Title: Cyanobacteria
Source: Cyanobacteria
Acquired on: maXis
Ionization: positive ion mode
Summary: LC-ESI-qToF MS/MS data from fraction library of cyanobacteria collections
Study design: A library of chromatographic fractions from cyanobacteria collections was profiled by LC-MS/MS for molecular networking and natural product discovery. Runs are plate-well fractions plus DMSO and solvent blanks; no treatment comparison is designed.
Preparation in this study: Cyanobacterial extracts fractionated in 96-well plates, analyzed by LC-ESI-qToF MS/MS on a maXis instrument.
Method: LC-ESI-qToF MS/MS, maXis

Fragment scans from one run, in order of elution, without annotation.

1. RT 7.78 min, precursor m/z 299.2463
dominant at m/z 69.009, 123.119, 154.124, 160.879, 178.168, 187.089, 190.114, 191.183, 194.116, 196.175, 200.172, 224.136, 237.217, 238.159, 238.223, 256.136, 256.228, 258.280, 259.093, 269.022, 276.187, 297.236.

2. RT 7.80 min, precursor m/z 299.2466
dominant at m/z 112.876, 122.108, 137.131, 152.157, 153.123, 158.067, 166.980, 177.166, 187.078, 220.216, 220.248, 220.942, 237.238, 238.224, 239.244, 243.848, 248.177, 252.958, 256.231, 257.248, 296.219, 297.246.

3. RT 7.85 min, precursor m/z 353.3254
dominant at m/z 249.146, 351.250.
intermediate at m/z 121.103, 137.055, 143.855, 149.093, 175.154, 206.926, 208.151, 245.069, 248.143, 250.150, 251.156, 252.159, 277.117, 279.228, 288.923, 295.152, 303.108, 303.188, 330.068, 333.244.

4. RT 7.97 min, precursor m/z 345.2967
dominant at m/z 101.059, 147.081, 193.876, 201.124, 214.914, 231.096, 263.240, 273.129, 273.224, 283.130, 297.150, 302.216, 313.165, 320.289, 343.223.

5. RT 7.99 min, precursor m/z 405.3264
dominant at m/z 145.098, 166.088, 179.986, 190.929, 215.148, 223.868, 232.930, 249.080, 265.268, 297.048, 299.195, 308.189, 311.190, 325.173, 336.927, 339.144, 339.218, 347.105, 362.289, 374.205, 375.218, 403.253.

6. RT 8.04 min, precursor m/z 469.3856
dominant at m/z 169.139, 171.145, 216.073, 216.925, 231.053, 309.009, 326.871, 353.012, 369.664, 394.873, 411.184, 417.175, 437.988, 466.537, 467.287, 467.527, 467.807.

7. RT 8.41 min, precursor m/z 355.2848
dominant at m/z 95.083, 181.085, 211.116, 220.930, 251.210, 285.273, 285.906, 288.927, 288.965, 314.163, 314.290, 317.210, 320.995, 321.177, 329.041, 331.179, 331.299, 333.161, 336.124, 336.872, 353.147, 353.302.

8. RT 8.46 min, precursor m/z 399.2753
dominant at m/z 125.848, 128.063, 156.141, 162.974, 219.875, 243.070, 283.264, 288.928, 305.206, 340.226, 364.372, 380.357, 381.320, 394.819.

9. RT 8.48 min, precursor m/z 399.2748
dominant at m/z 107.083, 123.078, 125.019, 157.039, 175.071, 189.127, 243.074, 243.171, 267.167, 277.755, 283.258, 301.249, 351.187, 354.933, 360.151, 364.712, 365.317, 365.348, 377.220, 377.951, 382.319.

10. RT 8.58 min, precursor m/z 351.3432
dominant at m/z 96.996, 135.116, 156.188, 213.046, 213.188, 215.031, 221.996, 232.044, 255.241, 261.178, 265.171, 290.286, 293.178, 293.292, 293.318, 312.303, 331.303, 333.282, 334.280, 340.189, 349.002, 349.186.

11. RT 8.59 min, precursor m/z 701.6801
dominant at m/z 373.269, 374.276.
intermediate at m/z 98.976, 134.998, 140.148, 158.953, 226.947, 259.204, 261.275, 268.930, 338.712, 348.251, 355.260, 362.925, 369.164, 370.143, 389.168, 406.813, 410.272, 498.883, 564.886, 571.229.

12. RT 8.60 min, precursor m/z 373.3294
dominant at m/z 140.077, 142.994, 147.065, 184.858, 205.117, 251.125, 262.898, 283.160, 296.232, 327.253, 329.207, 331.236, 335.187, 358.767, 371.162, 371.299.

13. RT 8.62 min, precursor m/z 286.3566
dominant at m/z 71.085, 103.075, 132.877, 144.102, 185.874, 199.106, 201.825, 205.995, 209.028, 220.948, 244.999, 252.091, 268.300, 269.315, 270.187, 271.203, 281.088, 283.971, 284.129, 284.327.

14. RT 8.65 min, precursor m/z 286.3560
dominant at m/z 131.003, 175.160, 199.202, 207.131, 217.078, 217.125, 218.923, 220.986, 242.163, 243.124, 243.258, 282.939, 284.239, 284.292, 284.340.

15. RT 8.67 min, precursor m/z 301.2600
dominant at m/z 240.239, 257.246, 258.252, 259.254, 276.262.
intermediate at m/z 76.969, 101.057, 111.081, 112.120, 117.100, 145.121, 156.196, 164.002, 164.155, 171.136, 216.201, 225.123, 256.862, 275.256, 277.261, 284.183, 299.209.

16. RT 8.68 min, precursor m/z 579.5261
dominant at m/z 301.211, 302.215.
intermediate at m/z 114.073, 115.097, 118.082, 133.088, 148.008, 183.033, 205.154, 219.159, 220.215, 239.237, 242.185, 244.218, 270.302, 297.260, 312.297, 325.198, 350.435, 367.255, 577.354, 577.440.

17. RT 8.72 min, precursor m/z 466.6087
dominant at m/z 190.094, 242.278, 248.048, 294.222, 295.191, 301.213, 331.222, 351.684, 377.233, 413.345, 441.227, 442.185, 443.219, 447.275, 464.218.

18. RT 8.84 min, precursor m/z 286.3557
dominant at m/z 284.293.
intermediate at m/z 144.103, 160.999, 179.147, 220.934.
minor at m/z 123.116, 133.102, 154.136, 164.153, 178.886, 186.189, 206.213, 282.221.

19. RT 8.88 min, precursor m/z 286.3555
dominant at m/z 284.295.
intermediate at m/z 76.929, 116.105, 135.113, 140.125, 157.122, 158.126, 170.154, 177.162, 184.131, 189.078, 193.869, 199.087, 208.175, 211.163, 219.103, 226.130, 255.079, 266.255, 268.301, 271.000.

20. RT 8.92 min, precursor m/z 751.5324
dominant at m/z 709.375, 710.386, 711.381, 712.385, 749.530.
intermediate at m/z 158.968, 220.927, 265.168, 270.980, 302.210, 383.180, 443.231, 508.123, 517.305, 547.357, 693.338, 694.343, 700.503, 706.339, 709.659, 713.395, 717.446.

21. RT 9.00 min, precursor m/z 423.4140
dominant at m/z 109.098, 121.101, 133.101, 137.130, 161.131, 166.202, 220.933, 226.970, 229.070, 229.193, 243.176, 267.209, 288.929, 295.197, 296.194, 297.252, 331.205, 332.224, 333.222, 367.307, 408.269, 421.240.

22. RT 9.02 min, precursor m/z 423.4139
dominant at m/z 135.115, 153.053, 173.012, 189.159, 201.129, 208.248, 226.958, 288.918, 295.195, 297.183, 313.198, 325.150, 325.871, 331.218, 337.229, 341.716, 371.341, 380.169, 383.309, 393.360, 409.299, 421.237.

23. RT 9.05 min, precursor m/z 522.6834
dominant at m/z 185.014, 215.033, 253.140, 270.320, 271.310, 287.188, 310.249, 339.040, 351.153, 362.924, 385.207, 413.206, 453.857, 456.306, 461.164, 466.250, 466.358, 468.099, 475.416, 480.091, 483.345, 519.329.

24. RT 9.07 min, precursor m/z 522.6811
dominant at m/z 140.063, 202.894, 232.074, 245.142, 246.134, 263.127, 271.323, 301.210, 320.862, 339.225, 370.182, 412.253, 419.357, 437.171, 453.172, 457.275, 477.080, 479.765, 483.005, 505.363, 520.589, 521.071.

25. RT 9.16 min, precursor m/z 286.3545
dominant at m/z 155.176, 173.048, 220.863, 220.932, 235.162, 243.886, 253.097, 284.293, 284.330.

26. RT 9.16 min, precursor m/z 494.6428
dominant at m/z 133.068, 179.067, 185.135, 220.928, 226.951, 229.090, 247.169, 267.116, 270.316, 288.925, 289.955, 290.304, 299.740, 306.889, 349.234, 356.905, 373.895, 381.291, 382.298, 385.245, 451.380, 492.551.

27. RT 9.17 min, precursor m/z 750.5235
dominant at m/z 709.379, 710.384, 711.375.
intermediate at m/z 149.000, 199.129, 200.944, 226.951, 230.049, 232.133, 242.983, 259.917, 283.269, 310.903, 337.272, 351.827, 387.239, 402.249, 543.404, 673.450, 695.360, 710.546, 712.387.

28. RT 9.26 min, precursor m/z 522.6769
dominant at m/z 125.140, 158.965, 175.132, 202.901, 252.876, 253.196, 270.321, 279.208, 311.181, 335.149, 388.870, 394.280, 437.829, 473.837, 479.180, 479.270, 480.282, 481.268, 505.352, 520.576.

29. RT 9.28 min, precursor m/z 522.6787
dominant at m/z 123.076, 123.114, 179.054, 184.889, 185.138, 210.932, 230.125, 244.807, 270.320, 321.867, 386.241, 388.854, 405.159, 445.212, 479.315, 479.350, 507.524, 520.334, 520.587.

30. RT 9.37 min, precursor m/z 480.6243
dominant at m/z 124.118, 191.833, 223.223, 232.191, 256.296, 277.137, 278.906, 335.178, 367.299, 370.303, 413.266, 441.311, 446.276, 447.390, 463.286, 478.345.

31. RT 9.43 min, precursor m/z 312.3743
dominant at m/z 130.119, 151.145, 190.235, 194.851, 203.040, 260.865, 272.290, 283.185.

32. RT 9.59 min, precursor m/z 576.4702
dominant at m/z 123.115, 160.965, 226.955, 298.173, 308.940, 313.276, 342.207, 374.879, 438.761, 439.145, 442.918, 511.246, 523.866, 528.389, 565.396, 573.333, 573.433, 573.911, 574.315, 574.403, 574.682, 576.471.

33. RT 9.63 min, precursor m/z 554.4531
dominant at m/z 158.965, 181.806, 217.924, 220.927, 257.187, 329.064, 336.917, 354.886, 358.757, 431.143, 500.818, 524.231, 531.472, 533.607, 539.424, 541.496, 547.229, 550.889, 551.387, 551.657, 552.390, 552.523.

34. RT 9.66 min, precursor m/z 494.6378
dominant at m/z 185.120, 188.998, 217.049, 226.951, 242.285, 270.316, 288.920, 292.117, 292.961, 301.696, 312.878, 331.244, 381.297, 410.786, 425.132, 455.125, 471.787, 479.246, 492.543.

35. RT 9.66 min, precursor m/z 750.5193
dominant at m/z 709.379, 710.382, 711.379, 712.379.
intermediate at m/z 92.055, 143.103, 219.802, 226.951, 298.112, 302.706, 346.784, 424.903, 441.225, 523.589, 558.025, 568.366, 631.416, 677.439, 693.354, 695.347, 712.066, 748.928.

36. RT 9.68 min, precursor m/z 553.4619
dominant at m/z 109.064, 158.966, 185.134, 206.027, 216.921, 252.911, 278.895, 332.172, 352.906, 358.758, 475.308, 479.460, 493.923, 502.735, 503.614, 510.016, 550.545, 550.685, 550.899, 551.147, 551.348, 551.501.

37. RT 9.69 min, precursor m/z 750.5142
dominant at m/z 709.383, 710.384, 711.382, 712.382.
intermediate at m/z 184.893, 282.275, 317.031, 319.149, 332.150, 337.272, 467.377, 538.879, 569.064, 654.310, 655.301, 693.354, 695.354, 708.371, 716.731, 729.390, 729.481, 747.836.

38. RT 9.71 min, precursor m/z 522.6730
dominant at m/z 119.087, 156.113, 184.888, 245.180, 256.301, 270.276, 270.312, 283.282, 320.306, 320.865, 329.249, 341.234, 388.850, 449.674, 455.308, 464.521, 468.285, 486.798, 519.281, 519.491, 519.550, 520.583.

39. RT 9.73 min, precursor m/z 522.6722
dominant at m/z 177.022, 185.885, 205.103, 255.061, 320.868, 324.048, 351.170, 359.055, 388.860, 389.855, 395.414, 456.200, 460.955, 474.124, 501.830, 519.418, 519.477, 520.570.

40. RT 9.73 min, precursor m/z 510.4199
dominant at m/z 166.088, 373.208, 397.242, 508.536, 508.580.
intermediate at m/z 133.085, 190.871, 308.169, 323.239, 329.240, 371.157, 372.168, 389.977, 413.472, 437.242, 464.323, 467.355, 467.802, 471.079, 498.990, 499.348, 500.355.

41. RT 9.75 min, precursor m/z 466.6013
dominant at m/z 129.982, 140.853, 146.118, 162.000, 187.012, 227.062, 265.963, 319.163, 329.239, 341.245, 343.182, 383.228, 432.355, 437.147, 446.368, 463.187, 463.303.

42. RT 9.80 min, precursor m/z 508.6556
dominant at m/z 158.968, 185.882, 216.996, 226.950, 232.126, 240.273, 256.298, 268.301, 270.316, 270.974, 320.291, 323.729, 326.039, 352.902, 374.988, 441.413, 471.139, 491.374, 492.554.

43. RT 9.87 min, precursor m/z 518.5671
dominant at m/z 111.041, 226.949, 270.319, 299.743, 333.282, 371.336, 381.916, 382.998, 397.228, 401.347, 430.903, 452.082, 488.326, 502.529, 515.359, 516.356, 516.506, 516.542.

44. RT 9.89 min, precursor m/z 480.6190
dominant at m/z 151.149, 243.944, 277.915, 278.908, 299.251, 313.123, 313.927, 319.220, 326.017, 343.184, 346.121, 396.004, 412.275, 415.023, 431.358, 439.029, 444.304, 450.717, 462.438, 467.355.

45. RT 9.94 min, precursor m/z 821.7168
dominant at m/z 117.090, 146.975, 226.947, 236.151, 265.168, 294.943, 340.219, 362.927, 364.926, 375.153, 381.220, 413.269, 418.284, 430.915, 446.044, 514.888, 537.170, 547.164, 587.725, 601.202, 766.503, 791.028.

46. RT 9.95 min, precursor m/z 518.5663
dominant at m/z 148.147, 182.894, 195.081, 224.061, 226.949, 379.903, 386.863, 447.898, 453.161, 481.303, 515.355, 516.501.

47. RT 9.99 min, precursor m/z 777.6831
dominant at m/z 109.104, 148.906, 158.967, 177.119, 205.142, 217.140, 226.947, 227.977, 234.180, 289.910, 302.218, 362.933, 373.156, 376.384, 443.191, 505.499, 507.133, 544.857, 665.379, 774.655, 774.867, 775.887.

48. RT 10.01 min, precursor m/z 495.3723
dominant at m/z 158.964, 226.951, 242.284, 301.164, 333.082, 362.924, 369.762, 431.953, 492.550, 492.803, 493.554.
intermediate at m/z 99.120, 207.099, 275.875, 292.967, 301.699, 318.111, 350.726, 363.055, 439.370, 466.322, 493.304.

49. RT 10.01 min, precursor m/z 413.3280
dominant at m/z 70.896, 104.895, 109.099, 122.055, 135.057, 136.121, 141.158, 187.141, 187.164, 189.014, 201.158, 235.140, 265.174, 292.909, 298.297, 347.232, 371.155, 372.065, 410.476, 411.245, 411.312, 411.468.

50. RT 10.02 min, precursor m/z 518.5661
dominant at m/z 173.149, 177.088, 270.119, 305.127, 361.044, 361.194, 361.429, 382.828, 414.856, 418.271, 425.838, 438.907, 451.378, 472.880, 473.322, 473.443, 474.315, 475.322, 489.302, 515.217, 516.356, 518.568.

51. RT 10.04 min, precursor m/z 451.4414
dominant at m/z 117.075, 190.976, 245.111, 296.983, 305.335, 322.353, 330.296, 336.264, 337.853, 381.294, 391.274, 409.335, 413.264, 414.273, 448.436, 448.746, 449.296.

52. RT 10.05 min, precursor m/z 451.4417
dominant at m/z 164.905, 235.125, 259.028, 263.124, 337.275, 341.241, 371.164, 374.368, 379.145, 385.131, 385.233, 393.181, 407.140, 413.264, 427.202, 448.253, 448.295, 449.188.

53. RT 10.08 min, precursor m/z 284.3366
dominant at m/z 129.932, 138.129, 146.137, 171.068, 189.157, 215.090, 233.842, 243.884, 266.281, 267.291, 268.281, 282.168.

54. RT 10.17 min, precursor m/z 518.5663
dominant at m/z 116.107, 144.078, 173.036, 226.950, 243.041, 243.942, 256.270, 270.312, 317.963, 338.003, 385.241, 405.256, 434.165, 451.427, 455.134, 474.193, 475.321, 481.280, 495.011, 505.380, 515.367, 515.426.

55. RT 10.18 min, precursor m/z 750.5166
dominant at m/z 709.382, 710.383, 711.378, 712.382.
intermediate at m/z 135.002, 163.101, 226.949, 343.174, 403.203, 430.917, 431.912, 432.268, 446.885, 494.575, 540.354, 569.392, 592.395, 666.905, 693.346, 714.548, 715.703, 747.849.

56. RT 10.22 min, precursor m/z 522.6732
dominant at m/z 119.082, 184.892, 231.194, 255.150, 255.283, 270.311, 274.721, 301.168, 320.859, 321.875, 384.921, 451.296, 481.281, 489.797, 496.132, 504.521, 519.489, 519.800, 520.435, 520.497, 520.578, 520.825.

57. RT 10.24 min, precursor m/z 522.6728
dominant at m/z 125.861, 184.894, 223.130, 240.270, 270.312, 303.118, 318.872, 319.142, 320.864, 327.042, 374.869, 388.852, 430.215, 457.837, 485.280, 487.294, 506.149, 506.518, 519.505, 519.808, 520.508, 520.581.

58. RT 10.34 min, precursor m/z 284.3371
dominant at m/z 111.121, 133.062, 137.128, 202.144, 217.838, 229.153, 233.897, 234.792, 248.208, 251.072, 259.913, 261.899, 266.167, 266.284.

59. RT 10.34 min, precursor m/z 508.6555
dominant at m/z 177.117, 185.890, 218.923, 226.949, 252.183, 252.885, 256.301, 306.893, 371.148, 371.190, 373.148, 389.191, 439.164, 440.292, 483.794, 492.536, 505.392, 506.582.

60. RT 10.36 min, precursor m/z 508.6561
dominant at m/z 125.137, 158.967, 203.127, 226.949, 234.119, 238.251, 242.291, 288.922, 306.892, 371.167, 372.173, 400.192, 430.912, 441.304, 453.771, 464.160, 471.797, 501.112, 505.348, 505.813, 506.557.

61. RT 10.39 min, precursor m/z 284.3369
dominant at m/z 189.987, 194.875, 216.917, 240.226, 268.317.

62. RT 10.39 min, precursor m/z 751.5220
dominant at m/z 709.381, 710.387, 711.383, 712.383.
intermediate at m/z 90.975, 187.132, 225.168, 226.949, 240.967, 301.219, 321.196, 398.773, 430.919, 494.559, 505.075, 524.843, 554.847, 569.083, 631.346, 655.317, 725.311, 727.445.

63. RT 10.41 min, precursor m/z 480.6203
dominant at m/z 204.778, 216.925, 229.189, 239.145, 284.814, 349.237, 357.067, 371.169, 406.301, 413.779, 441.299, 445.779, 478.213.
